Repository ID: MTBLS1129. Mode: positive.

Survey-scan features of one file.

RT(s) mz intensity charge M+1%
240 528.936 1.3e5 - -
240 542.915 1.2e5 - -
240 664.889 1.2e5 - -
240 664.638 1.1e5 2 78
240 657.408 9.7e4 - -
240 668.417 9.6e4 - -
240 518.922 9.5e4 - -
240 535.711 9.5e4 - -
240 535.110 9.4e4 - -
240 538.514 9.1e4 - -
240 531.910 7.8e4 - -
240 539.512 7.4e4 1 53
240 666.393 6.0e4 2 100
240 668.640 5.6e4 - -
240 531.707 4.8e4 - -
240 665.389 4.2e4 - -
240 649.379 4.1e4 - -
240 582.853 2.9e4 - -
241 551.543 1.5e5 - -
241 659.654 1.4e5 - -
241 533.124 1.4e5 - -
241 675.164 1.3e5 - -
241 540.131 1.2e5 - -
241 891.539 1.2e5 3 119
241 527.724 1.1e5 - -
241 675.648 1.1e5 2 76
241 543.916 9.4e4 - -
241 544.513 8.9e4 - -
241 674.145 8.3e4 - -
241 688.905 5.2e4 - -
241 675.397 5.2e4 - -
241 544.714 4.4e4 - -
241 594.027 2.8e4 - -
241 904.560 1.4e5 3 129
241 679.900 1.4e5 - -
241 675.898 1.2e5 - -
241 906.544 1.2e5 - -
241 551.719 1.2e5 - -
241 552.719 1.1e5 - -
241 553.320 1.1e5 - -
241 536.730 9.0e4 - -
241 540.915 8.3e4 - -
241 548.315 8.1e4 - -
241 550.553 7.5e4 - -
241 540.714 5.9e4 - -
241 665.891 5.0e4 - -
241 689.396 4.6e4 - -
241 688.653 4.4e4 - -
241 553.518 4.1e4 - -
242 681.667 1.4e5 - -
242 686.901 1.4e5 1 48
242 560.524 1.3e5 - -
242 541.929 1.2e5 - -
242 562.125 1.2e5 - -
242 548.940 1.2e5 - -
242 920.884 1.1e5 3 127
242 686.170 1.0e5 - -
242 545.536 1.0e5 - -
242 561.346 1.0e5 - -
242 686.649 9.6e4 2 82
242 556.120 9.0e4 - -
242 677.147 8.7e4 - -
242 549.519 8.2e4 - -
242 557.118 7.7e4 - -
242 549.716 7.4e4 - -
242 572.536 7.3e4 - -
242 549.316 6.8e4 - -
242 681.901 6.5e4 2 79
242 686.403 6.2e4 - -
242 690.652 5.2e4 - -
242 671.394 4.5e4 - -
242 559.537 1.4e5 - -
242 554.143 1.4e5 - -
242 557.745 1.4e5 - -
242 564.155 1.3e5 - -
242 697.658 1.2e5 2 73
242 692.156 1.1e5 - -
242 561.523 1.1e5 - -
242 697.409 7.9e4 - -
242 688.403 7.2e4 - -
242 562.323 6.3e4 - -
242 701.658 5.8e4 - -
242 614.710 4.0e4 - -
242 608.704 3.6e4 - -
242 570.933 1.5e5 - -
242 572.957 1.4e5 - -
242 697.906 1.4e5 - -
242 701.434 1.3e5 - -
242 935.558 1.1e5 3 120
242 708.912 1.1e5 2 43
242 708.182 9.8e4 - -
242 567.328 9.5e4 - -
242 571.134 9.3e4 - -
242 567.129 9.1e4 - -
242 565.925 8.4e4 - -
242 589.945 7.8e4 - -
242 566.929 6.8e4 - -
242 699.410 6.2e4 - -
242 699.156 5.7e4 - -
242 604.869 4.6e4 - -
242 693.405 4.2e4 - -
243 579.138 1.3e5 1 45
243 581.766 1.3e5 - -
243 586.762 1.3e5 - -
243 703.411 1.2e5 2 43
243 950.237 1.1e5 3 144
243 708.660 1.0e5 2 77
243 591.143 9.3e4 - -
243 583.336 9.2e4 - -
243 574.733 9.1e4 - -
243 581.338 6.0e4 - -
243 581.539 5.8e4 - -
243 712.666 5.8e4 - -
243 638.054 4.3e4 - -
243 719.921 1.3e5 - -
243 719.175 1.3e5 2 84
243 571.949 1.1e5 - -
243 582.537 1.1e5 - -
243 718.169 1.1e5 - -
243 576.134 1.1e5 - -
243 714.923 1.1e5 - -
243 583.539 1.0e5 - -
243 730.180 9.9e4 2 119
243 584.340 7.5e4 - -
243 714.166 7.3e4 - -
243 579.937 7.1e4 - -
243 719.421 5.6e4 - -
243 476.626 5.2e4 - -
243 964.912 1.4e5 3 116
243 979.582 1.4e5 3 143
243 587.942 1.4e5 - -
243 577.158 1.3e5 - -
243 590.570 1.2e5 - -
243 730.924 1.1e5 2 49
243 980.597 8.0e4 - -
243 594.581 7.5e4 - -
243 588.542 1.5e5 - -
243 733.702 1.4e5 - -
243 723.936 1.4e5 2 140
243 580.760 1.4e5 - -
243 595.748 1.4e5 - -
243 592.341 1.3e5 - -
243 585.959 1.3e5 - -
243 584.741 1.2e5 - -
243 584.939 1.1e5 - -
243 600.146 1.0e5 - -
243 741.189 9.5e4 2 109
243 597.547 8.3e4 - -
243 598.548 7.1e4 - -
243 979.261 6.5e4 - -
243 725.928 6.4e4 - -
243 491.639 6.3e4 - -
243 734.682 6.2e4 - -
243 599.149 6.0e4 - -
243 638.386 4.7e4 - -
243 588.937 4.3e4 - -
244 602.781 1.4e5 - -
244 604.550 1.4e5 - -
244 596.747 1.2e5 - -
244 593.747 1.1e5 - -
244 601.148 1.0e5 - -
244 744.708 9.5e4 - -
244 593.342 9.3e4 - -
244 687.749 6.4e4 3 84
244 546.843 6.0e4 - -
244 605.373 1.4e5 - -
244 589.563 1.2e5 - -
244 606.153 1.1e5 - -
244 605.551 1.1e5 - -
244 611.589 1.1e5 - -
244 602.549 1.1e5 - -
244 594.761 9.4e4 - -
244 755.719 8.7e4 - -
244 609.950 7.5e4 - -
244 606.352 6.9e4 - -
244 757.697 6.5e4 2 110
244 747.187 6.4e4 2 108
244 673.082 6.0e4 - -
244 629.057 5.4e4 - -
244 697.085 4.7e4 - -
244 613.358 1.4e5 - -
244 994.254 1.4e5 3 132
244 756.218 1.3e5 - -
244 756.948 1.3e5 - -
244 598.367 1.3e5 - -
244 747.438 1.2e5 - -
244 614.356 1.1e5 1 56
244 987.593 1.1e5 - -
244 752.942 1.1e5 - -
244 603.569 1.0e5 - -
244 611.155 1.0e5 - -
244 622.159 9.8e4 - -
244 752.688 9.8e4 - -
244 617.761 9.5e4 - -
244 511.651 9.5e4 3 56
244 620.388 9.3e4 - -
244 648.894 7.4e4 - -
244 615.158 7.0e4 - -
244 491.299 6.3e4 - -
244 610.951 5.6e4 - -
244 715.420 5.4e4 - -
244 270.841 4.8e4 - -
244 658.741 4.7e4 - -
245 614.556 1.3e5 - -
245 767.224 1.2e5 - -
245 769.452 1.2e5 - -
245 629.193 1.1e5 - -
245 771.973 1.0e5 - -
245 505.975 9.7e4 3 68
245 763.695 9.2e4 2 65
245 774.210 8.4e4 2 105
245 623.164 8.3e4 - -
245 611.352 7.9e4 - -
245 612.356 7.9e4 - -
245 766.726 7.8e4 - -
245 768.706 7.5e4 2 91
245 329.542 7.3e4 - -
245 300.194 7.2e4 - -
245 702.765 6.7e4 - -
245 518.151 5.6e4 - -
245 522.648 5.4e4 - -
245 472.790 4.7e4 - -
245 778.957 1.4e5 2 80
245 784.965 1.4e5 2 50
245 777.976 1.3e5 - -
245 631.168 1.3e5 - -
245 758.950 1.2e5 - -
245 625.993 1.2e5 - -
245 623.763 1.1e5 - -
245 627.366 9.0e4 - -
245 450.275 8.9e4 - -
245 626.566 8.5e4 - -
245 774.955 8.4e4 - -
245 620.160 8.3e4 - -
245 630.969 8.2e4 - -
245 525.319 7.8e4 - -
245 619.958 7.7e4 - -
245 778.707 7.4e4 - -
245 627.562 7.3e4 - -
245 529.323 6.1e4 - -
245 636.171 5.8e4 - -
245 513.485 5.6e4 - -
245 358.894 5.2e4 - -
245 102.068 4.9e4 - -
245 557.310 4.6e4 - -
245 790.481 1.4e5 - -
245 503.307 1.4e5 - -
245 520.656 1.4e5 3 72
245 632.166 1.3e5 - -
245 790.217 1.3e5 - -
245 628.766 9.6e4 - -
245 526.324 9.0e4 3 92
245 631.966 8.7e4 - -
245 523.660 7.9e4 - -
245 785.708 7.5e4 - -
245 628.566 6.9e4 - -
245 568.851 6.8e4 - -
245 314.866 6.2e4 - -
245 285.518 5.9e4 - -
245 533.828 5.6e4 - -
246 647.999 1.4e5 - -
246 638.991 1.3e5 - -
246 636.584 1.3e5 - -
246 806.730 1.3e5 - -
246 541.005 1.2e5 3 55
246 803.995 1.1e5 2 155
246 582.857 1.1e5 - -
246 643.604 1.1e5 - -
246 641.373 1.1e5 - -
246 633.171 1.0e5 - -
246 639.996 1.0e5 - -
246 648.197 1.0e5 - -
246 791.468 9.9e4 - -
246 637.772 9.7e4 - -
246 638.396 9.5e4 - -
246 397.244 8.4e4 - -
246 641.575 8.1e4 - -
246 527.988 7.8e4 - -
246 544.829 6.8e4 - -
246 791.717 5.9e4 - -
246 406.248 5.7e4 - -
246 746.791 5.6e4 - -
246 647.796 1.4e5 - -
246 649.001 1.4e5 - -
246 801.228 1.4e5 - -
246 644.392 1.4e5 - -
246 645.374 1.4e5 - -
246 806.474 1.2e5 2 85
246 649.201 1.2e5 - -
246 800.972 1.2e5 2 86
246 815.006 1.1e5 2 160
246 652.405 1.1e5 - -
246 636.373 1.1e5 - -
246 815.759 1.0e5 - -
246 650.184 1.0e5 - -
246 800.243 9.8e4 - -
246 637.369 9.7e4 - -
246 646.374 9.4e4 - -
246 612.881 9.3e4 - -
246 637.193 9.1e4 - -
246 637.570 8.6e4 - -
246 532.662 8.4e4 - -
246 590.864 8.4e4 - -
246 807.971 7.6e4 - -
246 796.965 7.3e4 - -
246 146.096 7.3e4 - -
246 548.333 7.2e4 - -
246 649.577 7.0e4 - -
246 693.425 6.6e4 - -
246 428.264 6.6e4 - -
246 645.178 6.3e4 - -
246 717.110 6.0e4 - -
246 644.175 5.8e4 - -
246 732.116 5.8e4 - -
246 697.096 5.2e4 - -
246 654.397 1.4e5 - -
246 633.592 1.4e5 - -
246 649.978 1.4e5 - -
246 641.187 1.3e5 - -
246 658.387 1.2e5 1 65
246 649.775 1.1e5 - -
246 646.576 1.0e5 - -
246 535.498 1.0e5 - -
246 817.987 1.0e5 - -
246 541.000 9.6e4 3 67
246 655.179 8.8e4 - -
246 666.391 8.4e4 - -
246 811.256 8.4e4 - -
246 124.081 8.1e4 - -
246 650.380 7.4e4 - -
246 540.165 7.3e4 - -
246 655.807 7.3e4 - -
246 549.335 7.2e4 - -
246 665.809 7.1e4 - -
246 645.994 6.9e4 - -
246 807.721 6.8e4 - -
246 802.724 5.3e4 - -
246 696.749 5.1e4 - -
247 828.745 1.4e5 - -
247 535.329 1.3e5 3 97
247 823.240 1.3e5 - -
247 658.788 1.3e5 - -
247 494.300 1.3e5 - -
247 542.834 1.2e5 - -
247 542.662 1.2e5 - -
247 535.659 1.2e5 - -
247 812.229 1.1e5 - -
247 658.585 1.0e5 - -
247 813.478 1.0e5 - -
247 658.007 9.9e4 - -
247 828.992 9.8e4 - -
247 658.986 9.8e4 - -
247 545.670 8.9e4 - -
247 662.988 8.1e4 - -
247 655.379 8.0e4 - -
247 821.995 7.1e4 - -
247 539.996 6.3e4 - -
247 549.166 6.2e4 - -
247 344.218 5.8e4 - -
247 775.808 4.9e4 3 118
247 651.197 1.4e5 - -
247 667.593 1.4e5 - -
247 555.677 1.3e5 3 53
247 780.967 1.3e5 - -
247 654.602 1.3e5 - -
247 839.752 1.1e5 - -
247 656.600 1.1e5 - -
247 822.983 1.1e5 2 80
247 472.289 1.0e5 - -
247 839.494 1.0e5 2 85
247 634.892 9.9e4 - -
247 294.516 9.8e4 - -
247 837.014 9.2e4 - -
247 547.169 8.6e4 - -
247 265.666 8.3e4 - -
247 279.845 8.2e4 - -
247 555.842 7.6e4 - -
247 818.977 7.2e4 - -
247 556.673 7.1e4 - -
247 829.733 6.5e4 - -
247 647.378 6.2e4 - -
247 785.137 5.2e4 - -
247 790.817 5.2e4 - -
247 715.436 4.9e4 - -
247 848.275 1.4e5 - -
247 626.883 1.4e5 - -
247 648.894 1.4e5 - -
247 659.802 1.4e5 - -
247 672.010 1.3e5 - -
247 675.397 1.2e5 - -
247 550.334 1.2e5 - -
247 833.995 1.2e5 2 108
247 834.244 1.2e5 - -
247 557.510 1.2e5 - -
247 550.172 1.2e5 - -
247 855.019 1.2e5 1 72
247 671.395 1.1e5 - -
247 331.203 9.7e4 - -
247 560.179 9.2e4 - -
247 680.000 8.8e4 - -
